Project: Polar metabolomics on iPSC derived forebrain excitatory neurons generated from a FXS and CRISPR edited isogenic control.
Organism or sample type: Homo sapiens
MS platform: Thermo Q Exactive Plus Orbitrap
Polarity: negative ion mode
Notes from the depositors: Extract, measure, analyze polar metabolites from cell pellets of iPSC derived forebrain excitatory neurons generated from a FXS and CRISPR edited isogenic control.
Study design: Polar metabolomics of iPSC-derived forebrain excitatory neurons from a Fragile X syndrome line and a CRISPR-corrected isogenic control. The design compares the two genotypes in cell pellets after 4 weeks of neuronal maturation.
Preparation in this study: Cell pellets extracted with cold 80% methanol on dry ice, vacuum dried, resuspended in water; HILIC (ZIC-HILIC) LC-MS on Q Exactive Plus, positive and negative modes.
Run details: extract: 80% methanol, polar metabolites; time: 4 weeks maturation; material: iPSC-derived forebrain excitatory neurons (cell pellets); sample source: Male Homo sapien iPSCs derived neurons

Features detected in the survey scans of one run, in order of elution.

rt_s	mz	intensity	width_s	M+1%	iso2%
398	117.068	8.7e4	16	-	-
398	152.995	5.7e4	14	-	-
398	191.019	5.1e4	65	-	-
398	226.996	4.7e4	30	-	-
398	262.029	4.6e4	12	-	-
398	256.136	4.0e4	10	-	-
398	174.062	4.0e4	10	-	-
398	208.934	3.1e4	10	-	-
399	327.160	3.2e4	14	-	-
400	117.020	1.5e5	4	-	-
400	187.097	1.1e5	26	-	-
400	206.046	8.8e4	46	-	-
400	140.071	8.0e4	47	-	-
400	119.035	6.4e4	25	-	-
400	174.030	6.1e4	10	-	-
400	104.034	4.9e4	23	-	-
400	221.104	4.3e4	7	-	-
400	253.145	4.0e4	36	-	-
400	290.037	4.0e4	13	-	-
400	123.038	3.9e4	23	-	-
400	234.100	3.7e4	4	-	-
400	80.010	3.6e4	17	-	-
400	236.125	3.4e4	40	-	-
400	245.079	3.0e4	4	-	-
401	165.077	1.1e5	32	-	-
401	141.066	6.2e4	36	-	-
401	170.118	5.8e4	16	-	-
401	214.109	4.8e4	49	-	-
401	199.081	4.8e4	9	-	-
401	144.066	4.0e4	19	-	-
401	72.008	3.7e4	13	-	-
401	149.082	3.5e4	9	-	-
401	151.070	3.4e4	6	-	-
401	180.041	3.1e4	6	-	-
401	168.077	3.1e4	6	-	-
403	171.113	4.2e4	13	-	-
403	317.099	4.2e4	17	-	-
403	137.054	4.0e4	9	-	-
403	78.966	3.4e4	6	-	-
403	322.069	5.6e4	6	-	-
403	238.095	4.2e4	4	-	-
404	253.117	1.2e5	6	-	-
404	116.074	1.1e5	10	-	-
404	174.954	4.9e4	13	-	-
404	186.113	3.3e4	20	-	-
405	116.067	7.4e4	7	-	-
405	199.033	5.4e4	17	-	-
405	192.066	3.9e4	61	-	-
407	212.039	4.0e4	7	-	-
407	134.864	3.2e4	6	-	-
407	248.973	3.2e4	4	-	-
408	251.101	2.6e5	13	9	-
408	152.001	2.4e5	26	-	-
408	238.128	1.1e5	46	-	-
408	260.013	8.2e4	16	-	-
408	219.098	6.4e4	24	-	-
408	71.013	4.2e4	56	-	-
408	269.099	4.1e4	16	-	-
410	114.050	1.3e5	10	-	-
410	165.018	8.9e4	74	-	-
410	167.107	5.6e4	40	-	-
410	108.032	5.5e4	39	-	-
410	79.956	4.3e4	13	-	-
410	114.048	4.1e4	17	-	-
410	325.070	3.5e4	13	-	-
410	145.061	3.2e4	7	-	-
411	132.029	1.5e5	17	-	-
411	115.052	1.0e5	7	-	-
411	154.048	8.7e4	14	-	-
411	192.087	8.4e4	19	-	-
411	172.046	6.5e4	22	-	-
411	306.120	6.1e4	15	8	-
411	254.015	5.9e4	37	-	-
411	168.033	5.7e4	13	-	-
411	220.101	5.2e4	13	-	-
411	288.022	4.8e4	15	-	-
411	99.008	4.6e4	63	-	-
411	134.972	4.5e4	23	-	-
411	265.148	4.0e4	64	-	-
411	102.018	3.9e4	10	-	-
411	185.154	3.7e4	11	-	-
413	114.051	2.0e5	9	-	-
413	96.976	1.2e5	66	-	-
413	117.020	9.7e4	6	-	-
413	114.061	6.0e4	10	-	-
413	188.023	5.1e4	17	-	-
413	291.094	4.0e4	14	-	-
413	72.992	3.7e4	11	-	-
413	238.031	3.6e4	9	-	-
413	192.077	3.3e4	9	-	-
413	153.066	3.1e4	14	-	-
414	154.946	2.1e5	75	-	-
414	221.154	9.9e4	37	7	-
414	158.081	4.7e4	24	-	-
414	205.092	4.6e4	22	-	-
414	111.008	4.6e4	37	-	-
414	325.144	4.4e4	24	-	-
414	92.032	4.2e4	42	-	-
414	131.043	4.0e4	16	-	-
414	126.055	3.9e4	36	-	-
